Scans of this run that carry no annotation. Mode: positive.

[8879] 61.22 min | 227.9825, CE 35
133.0855 3
171.2081 3
186.9633 100
210.1616 8

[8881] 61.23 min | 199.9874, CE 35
82.9935 2
83.9469 2
158.8585 100
176.8835 2
182.0961 3

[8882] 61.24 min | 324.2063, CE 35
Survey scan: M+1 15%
212.1452 5
213.1327 2
247.2389 2
268.1643 90
269.1485 100
307.2778 14

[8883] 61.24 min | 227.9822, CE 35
95.0402 2
186.9465 100
207.0910 7
210.0235 10

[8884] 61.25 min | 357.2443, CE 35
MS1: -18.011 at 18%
118.0975 4
149.1361 2
153.1396 2
159.1405 3
174.1513 2
184.9755 3
189.0635 2
199.1313 3
202.2563 5
203.2283 4
213.0474 4
230.9404 3
241.0588 4
245.1813 20
247.1431 2
261.0507 3
262.1067 2
263.1963 7
268.9703 6
284.8901 3
293.2390 3
297.1280 3
299.1715 3
300.1146 3
303.3678 6
310.8930 4
313.9962 3
315.8856 23
321.3911 37
325.1318 5
328.3010 3
329.0583 3
333.8804 7
338.7920 100
340.7401 6
348.1869 2

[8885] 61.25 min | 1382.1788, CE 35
1313.8387 100

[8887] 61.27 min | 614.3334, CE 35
243.1307 19
251.0831 14
281.2859 6
284.7141 15
308.0933 10
325.2627 7
338.2690 12
357.1651 9
359.2947 12
364.1877 24
378.9570 46
402.7325 13
404.9811 13
446.1694 18
471.9572 13
500.2257 12
525.3649 11
531.3782 34
532.3624 29
534.5168 22
566.2051 14
567.2297 17
568.2508 20
570.2009 12
572.8223 27
577.9681 44
581.0739 8
586.5278 9
588.6335 8
595.4040 36
596.1957 100
596.8117 20
597.4567 6
598.8238 50
600.1484 19
604.7923 44

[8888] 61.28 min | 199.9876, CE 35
158.8649 100
182.0751 2

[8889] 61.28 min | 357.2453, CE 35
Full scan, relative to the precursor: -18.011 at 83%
245.0465 3
263.1668 2
313.2696 2
315.0112 2
315.9319 10
321.2770 9
333.9600 2
339.2933 100
340.1502 2
348.2144 2

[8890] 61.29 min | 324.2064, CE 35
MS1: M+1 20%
212.1731 4
268.1736 88
269.1544 100
307.2132 12

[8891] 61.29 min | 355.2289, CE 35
170.9346 2
243.2845 3
261.2740 2
267.2417 3
269.3365 2
309.2231 2
311.3789 2
313.1761 5
313.9257 32
327.4068 9
336.4126 28
337.2563 100

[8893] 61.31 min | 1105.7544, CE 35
1021.5515 62
1051.9912 100
1067.2456 51
1078.0745 67

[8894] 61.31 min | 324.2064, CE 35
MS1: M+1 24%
212.0519 4
213.0544 2
268.1411 73
269.1897 100
307.3253 9

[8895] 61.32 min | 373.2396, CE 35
183.9097 4
194.9284 3
198.9901 4
225.2659 2
226.1102 4
230.2356 5
245.3081 4
268.1682 3
276.9225 2
281.3039 14
283.2238 2
310.3540 3
313.2980 2
327.0849 6
328.2899 4
329.4015 3
332.0527 23
336.2587 3
337.3012 25
338.0511 4
342.0614 3
345.3464 6
349.3271 5
355.2772 100
356.3848 12
357.3053 7
364.9355 4
365.9936 3

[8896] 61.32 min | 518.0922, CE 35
177.0195 5
186.1082 11
212.9795 8
282.3031 15
310.9534 7
319.2259 14
329.2108 16
338.2239 16
339.1620 4
371.4115 16
372.8893 20
389.1196 18
391.3274 10
418.1620 23
420.7485 5
438.2911 7
459.5031 4
464.3141 30
470.3614 22
471.3893 22
472.2158 92
473.3944 30
476.9111 23
481.5314 10
482.6872 22
498.0738 15
499.4003 39
500.6083 100
501.4371 10
503.1524 32
504.3712 23
509.3961 36

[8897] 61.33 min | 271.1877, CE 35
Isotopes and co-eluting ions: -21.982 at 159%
95.0091 3
111.1499 4
121.1026 4
123.0892 5
133.1360 2
143.0529 3
146.9324 3
156.9948 3
158.1279 4
171.0317 5
183.0573 6
197.0434 3
213.1664 10
215.0444 2
224.9326 10
229.1627 5
229.9539 7
235.1189 6
239.1130 8
243.0752 3
253.2038 100

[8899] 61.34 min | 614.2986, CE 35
219.0316 6
302.2383 15
325.2556 18
333.4019 8
338.7242 7
341.2821 9
359.1957 7
368.2189 6
409.0947 17
411.0138 11
420.1152 20
451.0187 6
454.0820 10
481.5277 15
482.4868 14
484.9807 8
496.8583 7
507.5626 17
525.0225 5
528.8499 11
537.3238 11
542.0370 6
545.1319 17
551.7014 18
555.1856 5
555.9095 10
562.4294 33
568.0280 19
577.9576 35
582.0453 13
586.5979 26
593.9916 7
595.6961 100
596.3867 37
598.4787 13
605.4098 38

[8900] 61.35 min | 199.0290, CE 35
67.0623 9
68.9126 23
71.0591 6
71.9997 8
78.9964 8
80.9638 19
83.0813 33
84.0020 4
85.0092 4
86.0481 6
92.9436 15
94.9851 20
96.8998 39
98.0226 5
106.9690 20
108.1013 3
109.0453 4
110.0077 2
111.0567 21
111.9984 3
113.9905 11
115.0413 2
121.0189 25
123.1036 3
124.0340 3
125.0572 8
128.1548 8
135.1303 5
138.1518 4
139.0904 3
142.0853 3
154.0693 2
157.9563 100
163.1187 5
180.1451 10
181.1098 8

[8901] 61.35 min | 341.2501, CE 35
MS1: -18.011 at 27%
109.0843 2
121.1275 3
135.0878 5
160.9653 3
175.1149 2
241.0454 2
247.1715 4
305.2720 4
312.2860 2
323.2671 100

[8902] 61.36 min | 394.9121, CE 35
146.9561 2
167.0637 4
215.1364 2
223.1290 5
237.9998 3
239.2290 3
253.3165 6
335.3109 8
336.9993 4
348.2937 8
349.2745 2
351.9249 3
353.1015 2
354.0429 4
359.4168 5
363.4129 6
376.3216 25
377.3452 100

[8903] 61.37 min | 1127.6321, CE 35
1096.9301 100

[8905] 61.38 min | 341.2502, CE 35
108.8937 2
135.1624 2
147.1167 3
149.1645 2
241.1873 2
247.2863 6
295.2525 2
305.3426 3
323.2561 100

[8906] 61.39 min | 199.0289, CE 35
66.9856 6
69.0493 11
70.9962 5
71.9787 7
79.0187 4
80.9749 19
82.9805 32
83.9930 4
84.9952 5
86.0488 5
92.9907 17
95.0779 17
97.0182 27
98.1161 3
99.0626 2
100.0644 9
106.9720 19
109.0565 7
110.1090 4
111.0259 12
114.1328 8
121.0266 21
123.1444 3
125.0501 6
128.1395 7
135.0516 5
137.9923 2
139.0463 4
142.1672 2
156.1949 3
157.9370 100
163.1649 2
180.0756 3
181.1423 6

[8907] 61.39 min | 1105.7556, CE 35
965.2175 100
1043.7135 36
1047.0367 29

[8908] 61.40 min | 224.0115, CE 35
151.9888 3
153.0248 7
164.9825 3
182.9062 100
200.8029 7
205.0171 5
206.0624 4
207.0324 25
208.1163 18
209.1280 3
210.0527 3

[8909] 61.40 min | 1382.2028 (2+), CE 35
1278.2048 22
1340.4741 62
1358.7653 100

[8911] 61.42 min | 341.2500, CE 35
121.1162 2
135.0306 3
149.1250 2
217.1310 4
245.1600 3
283.2953 3
295.2400 3
305.3065 2
312.3401 3
323.2466 100
341.2470 2

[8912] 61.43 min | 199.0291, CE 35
66.9588 6
69.0388 11
71.0588 3
72.0375 4
79.0443 5
80.9367 14
83.0704 23
84.0014 5
84.9239 3
85.9868 8
92.9482 9
95.0329 15
96.0391 3
96.9714 25
99.9552 10
107.0199 14
109.1059 4
111.0718 13
114.0302 9
121.0663 10
123.1001 3
125.0436 6
128.1476 5
129.1380 2
135.0582 3
139.1012 3
156.1287 4
157.8862 100
163.0552 5
180.1883 7
181.1030 7

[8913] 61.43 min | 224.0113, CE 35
153.0416 3
165.0484 3
167.8298 2
182.9857 100
195.0407 2
196.0542 3
200.8147 8
205.1296 5
206.0573 5
207.0465 18
208.0326 18
210.0876 2

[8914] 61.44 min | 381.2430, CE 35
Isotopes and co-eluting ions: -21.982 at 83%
142.1671 3
185.1370 3
204.9405 2
209.2611 3
219.0861 2
277.1288 2
281.2579 6
284.8773 2
292.3294 3
293.1545 7
301.2383 3
320.0782 6
321.2361 10
323.1499 4
324.8092 2
335.2948 20
339.8446 25
344.6986 2
348.7743 3
360.6777 8
363.2459 100
363.9722 3
367.7451 3

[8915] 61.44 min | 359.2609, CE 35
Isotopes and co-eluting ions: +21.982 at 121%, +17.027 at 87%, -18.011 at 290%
121.0261 2
251.1162 2
265.2339 3
313.2217 7
315.3753 2
318.1659 4
323.3463 17
341.2743 100
342.4037 3

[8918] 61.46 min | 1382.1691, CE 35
1288.9485 77
1331.9097 100
1346.3807 100
1362.0875 74
1364.4314 88
1366.8638 83

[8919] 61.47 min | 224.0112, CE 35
152.0753 2
153.0796 4
164.8794 2
179.8360 3
182.9274 100
200.8791 7
205.2532 4
206.1914 3
207.1203 19
208.1115 15

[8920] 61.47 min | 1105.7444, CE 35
936.0245 36
969.5527 26
997.6433 15
1015.6028 64
1049.8921 26
1069.4009 87
1087.1738 100
1088.2903 60

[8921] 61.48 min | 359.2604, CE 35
251.2004 8
254.9279 3
257.8973 2
265.3335 7
270.8661 3
296.1692 5
313.1606 6
314.2892 2
316.9035 2
317.9564 5
323.1929 17
341.2358 100
351.0358 5

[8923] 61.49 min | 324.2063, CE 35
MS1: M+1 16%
212.1122 4
268.1714 100

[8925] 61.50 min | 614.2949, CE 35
234.7554 13
354.2995 26
367.1211 11
425.6765 7
442.3290 10
447.3474 12
459.0212 3
468.3581 10
483.6702 20
516.1815 8
525.3255 5
536.1602 5
541.4883 13
544.8997 7
551.4283 11
553.6038 36
555.2426 3
555.9103 11
558.8066 6
567.3430 9
568.2016 12
569.0972 33
569.8691 21
573.3891 39
575.8732 22
586.8427 21
595.5704 100
596.5834 49
605.4728 42
606.0947 9

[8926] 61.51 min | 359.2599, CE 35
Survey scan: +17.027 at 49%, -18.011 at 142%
254.9519 3
271.3300 2
302.8439 3
313.2107 6
314.9133 7
315.8920 3
317.7244 14
322.3823 3
323.2968 15
327.3960 2
331.0443 3
341.2800 100
342.2111 3
350.1220 3

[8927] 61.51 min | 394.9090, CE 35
120.0815 2
167.1329 28
205.0675 2
212.8871 2
217.0530 3
219.1060 2
224.8782 2
227.1980 2
229.0649 6
253.2258 15
265.1136 3
281.1748 3
282.8076 2
292.9258 3
295.3282 3
335.3471 9
337.2457 4
351.9837 6
354.2192 2
358.3239 2
363.2575 9
377.4058 100
386.7154 2

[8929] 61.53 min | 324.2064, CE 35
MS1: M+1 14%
212.0454 3
268.1660 100

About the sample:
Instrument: LTQ-FT (Thermo Fisher Scientific)
Sample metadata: a blank or control run
Study: LC-MS analysis of parsley
Accession: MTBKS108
